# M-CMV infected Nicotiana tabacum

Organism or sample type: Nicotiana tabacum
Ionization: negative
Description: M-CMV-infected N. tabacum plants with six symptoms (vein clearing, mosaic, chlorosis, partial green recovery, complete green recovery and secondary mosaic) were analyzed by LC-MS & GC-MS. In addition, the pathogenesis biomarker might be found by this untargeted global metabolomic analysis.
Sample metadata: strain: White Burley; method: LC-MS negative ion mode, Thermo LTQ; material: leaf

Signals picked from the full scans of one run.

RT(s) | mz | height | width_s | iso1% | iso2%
368 | 891.0 | 2.3e3 | 4 | - | -
368 | 201.2 | 1.5e3 | 12 | - | -
368 | 479.6 | 1.5e3 | 3 | - | -
368 | 221.2 | 1.4e3 | 6 | - | -
368 | 217.1 | 1.3e3 | 4 | - | -
368 | 438.6 | 1.1e3 | 3 | - | -
368 | 937.6 | 2.9e3 | 8 | - | -
368 | 656.7 | 1.8e3 | 8 | - | -
369 | 423.5 | 6.5e3 | 11 | - | -
369 | 407.2 | 5.9e3 | 10 | 35 | -
369 | 933.6 | 9.9e2 | 2 | - | -
369 | 203.1 | 9.0e2 | 5 | - | -
369 | 671.6 | 5.0e3 | 6 | - | -
369 | 778.7 | 3.7e3 | 12 | - | -
369 | 128.1 | 3.2e3 | 8 | - | -
369 | 182.2 | 2.4e3 | 8 | - | -
369 | 802.8 | 1.8e3 | 12 | - | -
369 | 609.7 | 1.7e3 | 13 | - | -
369 | 538.6 | 1.7e3 | 22 | - | -
369 | 691.5 | 1.6e3 | 5 | - | -
369 | 212.1 | 1.6e3 | 23 | - | -
369 | 170.2 | 1.4e3 | 9 | - | -
369 | 207.1 | 1.3e3 | 9 | - | -
370 | 744.6 | 5.0e3 | 6 | - | -
370 | 464.5 | 3.6e3 | 2 | - | -
370 | 956.5 | 3.2e3 | 16 | - | -
370 | 936.5 | 2.8e3 | 9 | - | -
370 | 688.7 | 2.4e3 | 8 | - | -
370 | 385.0 | 2.4e3 | 8 | - | -
370 | 689.8 | 2.3e3 | 5 | - | -
370 | 552.7 | 2.1e3 | 8 | - | -
370 | 803.6 | 1.9e3 | 13 | - | -
370 | 827.8 | 1.9e3 | 2 | - | -
370 | 820.9 | 1.8e3 | 8 | - | -
370 | 903.8 | 1.7e3 | 6 | - | -
370 | 588.7 | 1.7e3 | 8 | - | -
370 | 466.6 | 1.6e3 | 4 | - | -
370 | 727.7 | 1.5e3 | 5 | - | -
370 | 928.7 | 1.5e3 | 10 | - | -
370 | 891.8 | 1.5e3 | 4 | - | -
370 | 267.3 | 1.4e3 | 10 | - | -
370 | 680.8 | 9.9e2 | 4 | - | -
370 | 806.3 | 3.0e3 | 7 | - | -
370 | 622.8 | 2.9e3 | 17 | - | -
370 | 666.6 | 2.8e3 | 3 | - | -
370 | 174.0 | 2.2e3 | 5 | - | -
370 | 690.7 | 2.2e3 | 9 | - | -
370 | 251.1 | 2.1e3 | 3 | - | -
370 | 508.7 | 1.9e3 | 2 | - | -
370 | 857.5 | 1.7e3 | 3 | - | -
370 | 703.6 | 1.6e3 | 4 | - | -
370 | 98.0 | 1.5e3 | 6 | - | -
370 | 597.5 | 1.5e3 | 7 | - | -
370 | 271.3 | 1.4e3 | 8 | - | -
370 | 942.6 | 1.3e3 | 7 | - | -
370 | 228.3 | 1.2e3 | 3 | - | -
370 | 195.0 | 1.1e3 | 25 | - | -
370 | 783.7 | 8.7e2 | 3 | - | -
371 | 824.7 | 3.4e3 | 5 | 48 | -
371 | 634.1 | 3.3e3 | 5 | - | -
371 | 651.7 | 1.8e3 | 5 | - | -
371 | 521.7 | 1.6e3 | 4 | - | -
371 | 736.6 | 1.5e3 | 7 | - | -
371 | 285.4 | 1.4e3 | 3 | - | -
371 | 684.4 | 1.3e3 | 7 | - | -
371 | 222.3 | 1.1e3 | 10 | - | -
371 | 958.1 | 2.4e3 | 3 | - | -
371 | 607.4 | 2.3e3 | 6 | - | -
371 | 608.8 | 2.1e3 | 7 | - | -
371 | 225.1 | 1.5e3 | 22 | - | -
371 | 493.7 | 1.4e3 | 8 | - | -
371 | 859.6 | 9.9e2 | 2 | - | -
372 | 737.7 | 4.2e3 | 5 | 61 | -
372 | 354.8 | 3.4e3 | 3 | - | -
372 | 745.6 | 2.6e3 | 3 | - | -
372 | 398.0 | 1.8e3 | 12 | - | -
372 | 735.6 | 1.6e3 | 6 | - | -
372 | 879.6 | 1.0e3 | 6 | - | -
372 | 823.9 | 3.4e3 | 4 | - | -
372 | 797.7 | 2.8e3 | 4 | - | -
372 | 396.9 | 2.0e3 | 6 | - | -
372 | 944.4 | 1.5e3 | 3 | - | -
372 | 524.4 | 8.5e2 | 4 | - | -
372 | 947.9 | 6.8e2 | 3 | - | -
372 | 337.5 | 3.9e3 | 3 | - | -
372 | 751.6 | 3.0e3 | 3 | - | -
372 | 181.1 | 2.8e3 | 29 | - | -
372 | 752.5 | 2.5e3 | 4 | - | -
372 | 668.3 | 1.7e3 | 3 | - | -
372 | 801.7 | 1.6e3 | 6 | - | -
372 | 916.6 | 1.6e3 | 9 | - | -
372 | 416.1 | 1.4e3 | 4 | - | -
372 | 978.7 | 1.3e3 | 4 | - | -
372 | 855.6 | 1.2e3 | 6 | - | -
372 | 838.5 | 1.1e3 | 7 | - | -
372 | 858.6 | 1.0e3 | 3 | - | -
372 | 482.4 | 8.1e2 | 6 | - | -
372 | 812.7 | 7.3e2 | 3 | - | -
373 | 398.8 | 5.8e3 | 2 | - | -
373 | 674.8 | 4.0e3 | 4 | - | -
